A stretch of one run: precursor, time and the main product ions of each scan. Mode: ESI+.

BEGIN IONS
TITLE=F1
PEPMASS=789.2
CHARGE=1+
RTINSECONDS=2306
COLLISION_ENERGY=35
318.0 15
333.0 100
375.1 6
465.2 7
495.0 10
627.0 7
656.9 13
END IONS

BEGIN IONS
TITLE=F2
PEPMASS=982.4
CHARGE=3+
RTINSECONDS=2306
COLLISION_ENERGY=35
883.8 12
891.1 16
897.0 25
902.9 55
922.0 11
927.7 17
928.7 19
933.4 15
939.5 11
940.3 11
942.3 20
945.2 18
946.1 45
947.0 9
948.3 22
951.6 82
957.4 95
958.3 13
959.6 12
961.7 24
964.2 12
965.2 100
967.4 89
968.2 10
970.4 28
971.0 88
1243.6 11
1272.1 9
1280.9 19
1281.6 11
1289.6 45
1325.3 8
1391.8 24
1399.8 16
1408.8 11
1409.5 10
END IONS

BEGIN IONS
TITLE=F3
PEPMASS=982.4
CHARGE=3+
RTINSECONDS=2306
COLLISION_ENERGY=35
883.8 10
891.4 12
897.0 23
902.7 23
903.5 18
927.8 14
929.6 8
933.7 14
939.9 8
942.5 19
944.6 10
945.9 40
948.4 13
951.5 35
952.1 42
957.7 92
959.1 11
961.8 37
965.3 100
967.0 13
967.6 60
970.6 59
971.2 70
1272.4 9
1280.4 10
1281.1 15
1282.0 8
1289.4 15
1290.1 33
1343.9 8
1374.6 8
1383.6 10
1391.5 17
1399.8 11
1400.7 11
1409.0 9
END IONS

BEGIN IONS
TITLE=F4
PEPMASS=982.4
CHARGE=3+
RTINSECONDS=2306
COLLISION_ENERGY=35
884.0 11
891.4 8
897.3 24
903.2 36
922.4 12
927.7 10
928.8 9
933.8 8
939.1 12
942.5 13
944.4 11
945.5 14
946.4 32
948.4 21
951.7 57
952.4 27
957.1 8
957.9 84
958.9 10
961.5 14
962.3 13
964.4 11
965.5 100
967.5 43
968.1 29
970.8 85
971.5 42
1280.6 17
1281.4 13
1282.1 12
1289.7 34
1290.4 25
1353.9 9
1392.1 17
1400.1 11
1409.9 17
END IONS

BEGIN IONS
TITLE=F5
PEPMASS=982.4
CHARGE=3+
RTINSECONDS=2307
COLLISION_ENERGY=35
896.9 21
902.7 55
916.7 8
922.1 15
927.7 21
933.6 10
936.3 10
938.4 10
939.6 16
942.2 12
944.3 20
945.7 47
948.1 28
951.6 71
955.7 8
957.4 89
958.7 18
961.5 28
962.1 9
964.2 24
965.0 100
967.3 88
970.7 95
1272.1 16
1280.7 28
1281.6 9
1289.5 53
1290.3 8
1307.6 14
1342.9 13
1353.6 10
1382.2 10
1391.6 19
1399.6 14
1400.6 8
1409.0 24
END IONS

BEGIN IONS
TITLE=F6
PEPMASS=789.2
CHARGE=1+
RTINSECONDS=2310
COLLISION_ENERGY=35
318.0 14
333.0 100
375.1 4
465.1 7
495.0 10
627.1 5
656.9 16
END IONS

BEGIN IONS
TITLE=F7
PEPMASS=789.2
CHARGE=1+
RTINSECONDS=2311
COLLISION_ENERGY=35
318.0 14
333.1 100
465.1 7
495.0 10
627.0 6
656.9 19
END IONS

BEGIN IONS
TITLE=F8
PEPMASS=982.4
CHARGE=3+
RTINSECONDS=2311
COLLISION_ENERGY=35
877.9 8
890.9 11
897.0 26
902.8 32
922.5 14
924.3 8
927.8 17
934.5 9
938.4 12
939.3 7
944.4 13
945.6 35
946.4 10
948.3 17
951.7 68
953.1 10
957.5 89
958.9 13
961.6 32
965.0 100
965.9 17
966.6 9
967.4 85
968.3 8
970.2 23
970.9 90
1271.7 11
1280.0 13
1281.1 27
1288.7 9
1289.7 68
1353.7 14
1391.7 15
1399.4 7
1400.4 11
1408.9 10
END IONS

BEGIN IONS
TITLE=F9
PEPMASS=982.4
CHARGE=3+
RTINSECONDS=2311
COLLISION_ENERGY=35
878.1 8
896.7 22
897.4 12
902.8 25
903.5 9
918.9 7
922.9 12
928.3 13
933.7 8
936.8 10
938.9 7
942.6 22
945.0 8
946.2 41
948.1 10
951.9 70
957.7 100
959.0 15
961.7 35
964.8 41
965.5 47
967.3 70
968.1 16
970.6 61
971.3 51
1279.5 7
1280.7 16
1281.5 19
1288.7 7
1289.7 36
1290.5 9
1353.3 9
1391.5 13
1392.3 12
1400.1 16
1409.0 15
END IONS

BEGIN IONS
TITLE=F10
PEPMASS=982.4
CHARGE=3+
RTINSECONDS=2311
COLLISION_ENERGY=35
877.7 12
890.6 9
896.0 12
896.9 18
902.1 9
902.9 29
922.0 26
927.2 18
928.1 11
942.0 13
945.0 10
946.0 23
947.2 9
948.1 10
951.6 50
953.0 10
957.4 48
959.0 11
960.8 15
961.4 28
964.1 15
964.8 96
966.6 64
967.5 55
969.7 22
970.7 100
1278.7 12
1279.6 10
1280.8 24
1288.3 19
1289.3 41
1290.1 10
1390.3 11
1391.4 23
1399.2 10
1408.9 13
END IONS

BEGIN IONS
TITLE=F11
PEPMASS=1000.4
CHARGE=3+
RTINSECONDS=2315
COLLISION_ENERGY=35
895.8 7
909.4 13
914.9 11
915.7 7
920.9 28
941.7 10
945.4 7
946.2 29
951.7 17
954.5 10
956.9 12
960.1 9
960.7 14
962.7 13
963.9 44
965.8 8
966.5 23
969.8 83
970.9 9
975.5 100
976.7 7
979.2 8
980.0 26
983.1 78
985.5 88
988.9 63
1234.1 7
1278.8 8
1308.1 19
1316.4 20
1317.1 22
1380.5 8
1410.6 8
1418.6 19
1434.9 8
1443.9 7
END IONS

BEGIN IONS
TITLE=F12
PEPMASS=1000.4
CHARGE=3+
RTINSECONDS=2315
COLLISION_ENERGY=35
902.2 13
909.1 11
915.0 22
921.1 41
940.5 9
946.3 32
951.4 10
952.2 8
957.5 13
960.3 10
962.1 7
963.3 21
964.2 32
966.2 21
969.1 14
970.0 73
975.3 46
975.9 70
977.0 11
979.3 11
980.2 18
982.8 36
983.6 37
985.6 100
988.4 11
989.1 91
1299.3 7
1307.8 14
1308.7 11
1316.8 45
1317.7 16
1369.6 8
1380.7 7
1409.5 6
1410.4 10
1418.9 17
END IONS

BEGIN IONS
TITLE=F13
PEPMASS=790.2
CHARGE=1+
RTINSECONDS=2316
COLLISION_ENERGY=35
287.4 8
290.9 13
329.0 10
333.2 67
334.0 80
375.2 9
376.2 32
399.0 10
403.2 13
440.8 10
443.4 8
465.9 100
477.5 13
482.4 17
534.6 8
545.1 11
573.4 26
586.4 13
594.7 9
628.2 51
629.8 16
657.9 56
675.1 22
689.1 19
708.8 29
718.1 18
740.7 24
745.7 16
747.2 11
754.6 12
757.3 12
758.7 15
771.4 12
772.2 24
773.0 23
781.3 10
END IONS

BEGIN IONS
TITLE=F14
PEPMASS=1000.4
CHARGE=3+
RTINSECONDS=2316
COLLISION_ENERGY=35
896.2 11
902.2 5
915.1 10
915.9 5
921.2 28
940.8 11
946.2 14
947.0 14
952.0 9
953.2 8
955.9 5
957.0 5
960.8 13
964.4 20
966.4 10
967.1 9
970.0 49
971.0 8
975.9 100
979.7 12
980.5 9
983.2 20
983.9 32
985.7 48
986.4 15
989.0 54
989.9 17
1299.9 7
1308.2 10
1309.0 8
1316.8 15
1317.6 14
1369.9 6
1418.9 7
1419.7 9
1444.0 6
END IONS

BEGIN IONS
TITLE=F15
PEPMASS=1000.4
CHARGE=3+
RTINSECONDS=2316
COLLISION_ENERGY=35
896.0 8
913.5 14
915.1 33
920.7 34
937.7 10
940.0 11
946.2 22
951.4 27
952.5 9
956.9 12
960.4 19
962.4 9
964.0 28
966.2 18
966.8 7
969.6 75
973.9 8
975.4 100
976.6 14
979.4 27
980.2 8
982.7 34
983.3 44
985.3 83
988.7 68
1278.8 7
1296.1 8
1307.7 17
1315.8 10
1316.6 40
1369.7 11
1380.4 9
1381.1 9
1409.9 14
1418.6 19
1426.7 10
END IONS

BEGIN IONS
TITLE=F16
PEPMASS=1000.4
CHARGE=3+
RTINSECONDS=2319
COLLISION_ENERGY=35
896.1 7
901.8 8
909.9 9
915.2 19
920.9 29
940.6 16
942.0 11
946.0 31
951.5 16
958.1 7
960.2 8
962.8 11
963.6 8
964.3 26
966.2 12
969.8 100
970.8 7
975.5 99
977.1 7
979.4 24
980.2 21
983.0 56
983.8 9
984.8 7
985.5 82
988.6 35
989.2 37
1279.1 10
1307.8 19
1316.7 38
1317.4 9
1381.3 7
1407.5 7
1410.2 8
1418.3 9
1419.1 12
END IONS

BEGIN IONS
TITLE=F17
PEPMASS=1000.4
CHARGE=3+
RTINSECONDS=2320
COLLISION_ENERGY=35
909.7 8
915.8 11
920.9 37
921.5 11
941.0 10
945.8 8
946.5 10
951.4 13
952.2 8
961.0 7
962.5 8
963.8 17
964.5 26
966.3 15
970.0 87
974.4 8
975.7 100
976.9 10
979.3 10
980.2 15
981.9 8
983.1 70
983.9 8
985.3 41
985.9 43
988.9 70
989.6 18
1262.9 7
1299.7 9
1307.8 16
1308.8 8
1316.7 29
1317.5 17
1380.6 7
1418.8 9
1419.4 10
END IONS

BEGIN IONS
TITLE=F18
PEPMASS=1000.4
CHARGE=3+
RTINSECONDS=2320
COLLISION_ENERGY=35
896.1 6
909.6 7
915.4 11
921.1 34
936.7 5
938.0 7
940.6 10
941.9 9
946.1 12
946.9 8
952.0 10
956.7 6
960.7 15
961.9 6
964.1 34
964.9 11
966.3 31
967.0 10
970.1 61
970.8 15
975.8 100
976.7 14
979.8 19
983.3 45
984.1 10
985.5 32
986.2 29
989.2 70
990.1 8
1299.4 7
1308.5 10
1309.4 7
1316.9 23
1317.8 11
1380.9 6
1419.1 12
END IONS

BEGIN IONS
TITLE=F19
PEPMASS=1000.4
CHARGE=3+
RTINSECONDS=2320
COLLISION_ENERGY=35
901.8 9
914.8 21
920.9 21
926.4 10
935.9 10
940.2 16
941.3 10
945.5 8
946.3 30
951.1 15
951.9 8
952.6 8
956.8 12
960.2 11
962.6 9
963.7 25
964.3 14
966.4 14
969.7 66
973.9 8
975.5 100
976.4 9
979.6 33
983.0 63
985.5 75
988.8 68
1233.9 8
1296.0 9
1299.2 10
1308.0 9
1316.6 45
1352.2 8
1380.5 11
1409.8 10
1418.3 11
1419.0 8
END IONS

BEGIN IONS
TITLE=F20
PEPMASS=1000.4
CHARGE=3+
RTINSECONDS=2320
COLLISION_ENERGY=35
896.6 9
902.4 9
915.2 8
915.8 8
921.2 27
935.2 7
940.8 18
946.7 22
952.0 15
952.9 8
955.2 9
957.9 9
958.6 8
960.8 18
963.7 17
964.6 39
966.7 16
970.3 98
971.3 8
976.1 100
977.8 8
979.8 21
980.6 21
983.3 41
984.1 17
985.7 25
986.4 42
988.9 51
989.6 65
1308.4 8
1309.2 8
1316.9 8
1317.6 22
1381.5 8
1419.8 10
1444.6 9
END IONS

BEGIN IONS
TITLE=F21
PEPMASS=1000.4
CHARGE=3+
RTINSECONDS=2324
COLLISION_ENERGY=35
895.9 9
915.3 16
920.9 40
928.4 6
938.5 8
940.3 15
946.1 22
951.4 24
952.6 9
954.5 9
955.9 7
956.7 11
957.8 8
960.4 20
962.6 8
964.0 45
966.2 25
967.0 8
969.8 84
971.1 8
973.9 9
975.5 100
977.1 14
979.4 18
980.1 11
982.9 44
983.5 39
984.8 10
985.5 73
988.9 84
1279.2 7
1299.1 11
1308.0 19
1316.3 22
1316.9 20
1418.7 16
END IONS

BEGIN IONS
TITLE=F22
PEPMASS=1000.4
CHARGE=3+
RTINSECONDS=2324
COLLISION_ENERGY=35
915.2 12
921.0 15
940.7 11
942.1 7
946.0 23
947.0 10
951.8 11
957.9 14
960.8 14
962.7 9
963.9 34
964.6 15
966.0 18
966.8 16
969.0 11
969.9 84
970.8 10
975.7 100
976.9 11
979.8 20
980.6 10
982.6 24
983.4 42
985.1 18
985.7 53
988.5 13
989.1 77
1299.1 6
1307.6 11
1308.5 14
1316.3 18
1317.1 33
1380.7 8
1409.8 6
1418.7 14
1419.5 8
END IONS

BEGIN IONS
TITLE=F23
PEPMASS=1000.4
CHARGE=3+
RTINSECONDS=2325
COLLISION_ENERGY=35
896.1 5
902.0 6
913.6 7
915.5 12
921.0 21
935.0 5
937.7 6
940.8 7
946.4 15
951.9 13
960.7 15
963.7 18
964.6 28
966.3 16
967.4 6
969.4 6
970.2 64
974.1 6
975.8 100
976.8 7
979.7 22
980.5 6
983.1 18
983.7 25
985.2 17
986.0 65
989.3 81
1299.5 7
1307.8 6
1308.5 14
1316.3 7
1317.2 30
1381.2 6
1410.2 6
1418.8 8
1419.5 6
END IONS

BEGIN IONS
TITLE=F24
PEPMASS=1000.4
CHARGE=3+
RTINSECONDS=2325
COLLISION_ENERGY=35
896.2 7
909.2 9
913.5 8
915.0 26
920.8 36
940.2 14
945.3 11
946.0 12
951.0 12
951.8 14
952.7 9
954.7 9
957.3 10
960.2 12
962.4 10
963.9 30
966.1 15
969.6 61
973.6 9
975.5 100
976.7 11
979.6 29
983.0 57
985.4 94
988.8 69
1278.9 8
1307.3 7
1308.0 21
1316.3 29
1317.0 14
1369.6 10
1372.1 9
1380.4 7
1400.8 7
1410.0 11
1418.5 23
END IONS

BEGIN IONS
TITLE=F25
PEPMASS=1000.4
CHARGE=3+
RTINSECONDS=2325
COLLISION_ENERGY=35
902.7 7
915.3 10
916.0 6
921.4 33
937.0 7
940.8 8
946.7 24
952.0 12
955.3 9
957.3 6
958.6 8
961.0 22
963.5 14
964.6 35
966.7 24
969.9 31
970.5 52
974.1 8
975.3 15
976.1 100
980.0 20
980.8 9
983.1 20
983.9 34
985.7 72
986.5 27
989.1 65
989.8 30
1308.4 14
1316.7 12
1317.3 18
1318.1 16
1370.7 6
1380.9 7
1418.8 7
1419.6 11
END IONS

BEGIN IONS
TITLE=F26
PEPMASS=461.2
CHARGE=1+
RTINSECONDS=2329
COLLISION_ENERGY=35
145.0 7
177.0 100
195.1 6
281.2 5
298.8 56
338.4 16
339.1 71
402.7 10
412.1 5
416.4 6
417.1 5
443.1 23
445.9 4
452.1 4
END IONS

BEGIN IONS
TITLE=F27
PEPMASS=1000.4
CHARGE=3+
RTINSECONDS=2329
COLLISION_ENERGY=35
896.4 8
915.6 20
921.3 36
931.3 9
941.2 10
946.5 17
947.2 9
951.9 19
952.7 9
960.9 20
962.9 14
964.4 38
965.1 16
966.6 13
967.4 12
969.8 14
970.4 94
975.7 45
976.3 100
980.0 25
980.8 15
982.3 8
983.4 45
984.2 21
985.5 43
986.2 54
988.9 38
989.5 93
1296.9 9
1299.2 8
1308.7 16
1316.8 17
1317.7 43
1370.2 9
1410.6 8
1419.2 8
END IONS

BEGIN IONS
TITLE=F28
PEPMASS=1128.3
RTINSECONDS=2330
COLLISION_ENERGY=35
1005.8 7
1037.7 5
1059.0 5
1060.6 8
1066.8 13
1068.0 10
1069.7 22
1072.0 11
1075.6 8
1078.2 9
1080.5 6
1081.2 5
1084.0 6
1085.8 18
1086.6 16
1089.2 60
1091.5 23
1093.1 13
1094.3 23
1095.8 15
1098.1 15
1099.2 16
1100.8 56
1102.8 21
1103.9 27
1105.5 100
1106.7 15
1107.6 29
1108.8 37
1110.6 17
1111.6 62
1112.4 15
1113.2 17
1114.0 9
1114.8 8
1115.8 5
END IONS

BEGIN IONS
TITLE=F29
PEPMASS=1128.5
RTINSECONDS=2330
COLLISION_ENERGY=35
1006.2 8
1061.2 12
1065.1 13
1069.8 10
1072.0 6
1074.6 7
1082.5 9
1083.5 6
1085.3 9
1086.1 26
1089.2 26
1089.9 5
1090.8 7
1091.8 8
1092.5 15
1094.1 12
1094.8 25
1095.5 12
1096.6 10
1097.8 19
1098.9 8
1099.9 25
1100.9 24
1101.8 10
1102.7 49
1104.0 19
1105.6 100
1106.8 6
1107.9 30
1108.5 100
1109.5 13
1110.4 48
1111.7 33
1113.0 20
1114.0 9
1114.9 21
END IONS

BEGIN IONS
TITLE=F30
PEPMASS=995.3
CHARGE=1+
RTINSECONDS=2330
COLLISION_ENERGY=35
864.7 11
871.6 14
893.2 20
900.4 9
907.2 13
915.3 17
916.3 20
926.0 21
929.9 11
933.7 10
935.3 10
940.1 11
941.2 24
945.9 12
947.4 12
950.8 11
952.4 41
957.0 10
957.8 24
959.2 48
961.2 46
963.6 12
964.2 53
965.0 14
969.4 19
970.5 100
971.5 24
973.7 10
974.9 51
977.4 44
978.3 24
979.4 31
980.2 56
981.4 15
983.4 28
984.3 32
END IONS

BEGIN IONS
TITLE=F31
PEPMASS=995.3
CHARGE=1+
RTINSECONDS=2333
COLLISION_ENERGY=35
515.2 16
871.2 23
876.0 16
887.1 37
891.4 16
893.1 40
898.5 43
903.8 21
915.4 78
916.0 15
916.7 19
921.0 15
927.7 26
929.2 15
930.8 37
932.1 19
933.2 17
934.8 16
941.5 24
947.0 21
950.1 50
951.8 27
955.5 54
957.8 18
960.5 16
964.7 90
966.0 34
970.0 70
970.7 54
974.3 49
976.9 70
978.2 69
979.2 17
980.3 100
983.0 65
983.7 84
END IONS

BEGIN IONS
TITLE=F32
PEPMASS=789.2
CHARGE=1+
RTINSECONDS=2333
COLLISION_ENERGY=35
318.0 15
333.0 100
465.2 8
495.0 11
613.1 4
627.0 7
656.9 15
END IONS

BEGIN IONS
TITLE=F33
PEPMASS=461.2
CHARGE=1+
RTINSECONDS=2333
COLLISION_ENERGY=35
177.0 86
195.2 12
212.9 5
282.2 6
298.9 48
302.6 4
329.5 11
330.3 19
338.9 100
342.2 4
346.2 4
354.7 7
367.0 5
380.2 4
401.2 4
411.1 9
415.2 43
416.1 31
417.1 8
418.3 6
424.2 11
425.3 13
428.9 20
433.6 8
443.1 62
444.1 11
445.3 7
452.5 25
END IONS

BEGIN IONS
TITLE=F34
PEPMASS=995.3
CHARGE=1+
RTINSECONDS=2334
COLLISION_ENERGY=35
376.1 8
865.3 7
866.4 6
871.5 6
874.4 8
877.0 13
893.5 11
907.0 13
910.3 9
912.2 8
916.7 14
921.5 6
923.9 10
925.6 19
930.2 10
935.6 6
937.1 7
938.2 6
941.6 23
943.8 6
947.5 7
953.6 24
958.0 11
961.5 12
962.1 8
963.7 8
965.2 100
966.8 10
971.0 66
972.8 8
974.8 6
976.8 31
978.3 50
981.1 32
982.0 9
984.3 50
END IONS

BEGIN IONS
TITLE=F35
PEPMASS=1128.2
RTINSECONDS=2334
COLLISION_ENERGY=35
866.2 7
962.9 6
1009.2 7
1022.1 8
1044.7 14
1050.0 6
1060.6 16
1069.9 13
1073.3 18
1080.5 8
1083.3 5
1086.1 23
1087.2 15
1088.9 15
1089.9 6
1090.7 7
1091.9 41
1093.3 20
1094.6 45
1095.5 44
1096.7 9
1098.0 28
1099.5 13
1100.8 43
1101.7 27
1102.7 36
1103.8 30
1105.4 100
1107.0 19
1107.9 13
1108.8 49
1109.7 23
1110.9 44
1111.9 21
1113.1 8
1114.6 65
END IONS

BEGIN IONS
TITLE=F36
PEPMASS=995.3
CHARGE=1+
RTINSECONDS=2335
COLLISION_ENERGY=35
333.2 15
486.2 10
561.6 17
604.4 9
665.4 12
730.8 10
747.7 21
833.0 20
888.1 44
904.0 33
915.3 19
919.9 26
925.1 11
926.0 32
935.5 15
936.4 17
938.6 18
939.6 17
940.6 17
946.1 14
946.8 24
950.4 16
958.5 11
959.7 39
960.4 23
964.4 26
965.0 28
966.7 13
970.1 100
971.6 27
975.2 11
977.4 55
978.0 38
980.3 69
983.5 55
985.8 13
END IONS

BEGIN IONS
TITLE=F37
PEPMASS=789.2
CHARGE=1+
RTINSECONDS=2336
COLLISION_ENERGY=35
318.0 15
333.0 100
465.2 7
495.1 9
656.9 14
END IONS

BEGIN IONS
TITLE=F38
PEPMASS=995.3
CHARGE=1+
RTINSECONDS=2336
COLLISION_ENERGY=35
310.4 20
373.1 21
551.1 14
579.8 26
627.3 32
648.4 10
659.6 12
665.2 15
687.3 100
784.4 29
864.5 10
880.1 13
881.6 13
885.0 40
897.2 13
907.2 13
911.0 41
914.3 35
919.5 9
926.4 18
935.7 28
936.7 41
946.9 26
955.4 13
959.4 95
960.3 10
961.9 25
965.0 75
969.2 41
970.8 22
973.7 21
974.5 37
978.4 11
980.8 73
981.6 45
984.3 79
END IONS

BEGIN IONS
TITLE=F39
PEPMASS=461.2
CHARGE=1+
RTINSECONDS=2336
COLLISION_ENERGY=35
133.1 8
177.1 18
193.0 8
202.2 9
204.1 13
206.7 8
265.0 12
267.6 8
285.2 17
287.1 13
298.1 8
299.0 12
320.3 14
330.2 7
331.1 7
338.9 12
345.6 13
387.3 15
389.1 50
394.7 10
401.4 11
402.6 27
407.1 9
415.4 100
416.4 36
417.2 18
424.8 28
429.3 26
434.1 13
438.7 9
443.1 41
444.1 9
444.8 22
447.2 17
451.8 16
453.1 24
END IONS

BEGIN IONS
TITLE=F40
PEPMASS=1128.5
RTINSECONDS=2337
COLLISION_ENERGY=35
1063.7 10
1066.5 20
1067.5 10
1069.9 14
1072.5 8
1078.2 16
1081.5 8
1082.9 9
1086.1 55
1087.4 12
1088.3 9
1089.3 66
1090.2 18
1091.6 16
1092.5 12
1094.8 26
1095.9 18
1097.0 17
1098.1 15
1099.1 17
1099.9 15
1101.1 33
1102.6 38
1103.6 40
1104.5 18
1105.8 84
1107.0 19
1108.5 100
1109.5 10
1110.8 36
1111.8 56
1112.7 24
1113.3 20
1115.0 39
1116.1 16
1117.8 13
END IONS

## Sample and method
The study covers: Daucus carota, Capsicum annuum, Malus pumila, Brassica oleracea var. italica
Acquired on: LTQ-FT (Thermo Fisher Scientific)
This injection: tissue: shoot; isolate: KDRI2022_SE62_KP013; organism: Spinacia oleracea
Data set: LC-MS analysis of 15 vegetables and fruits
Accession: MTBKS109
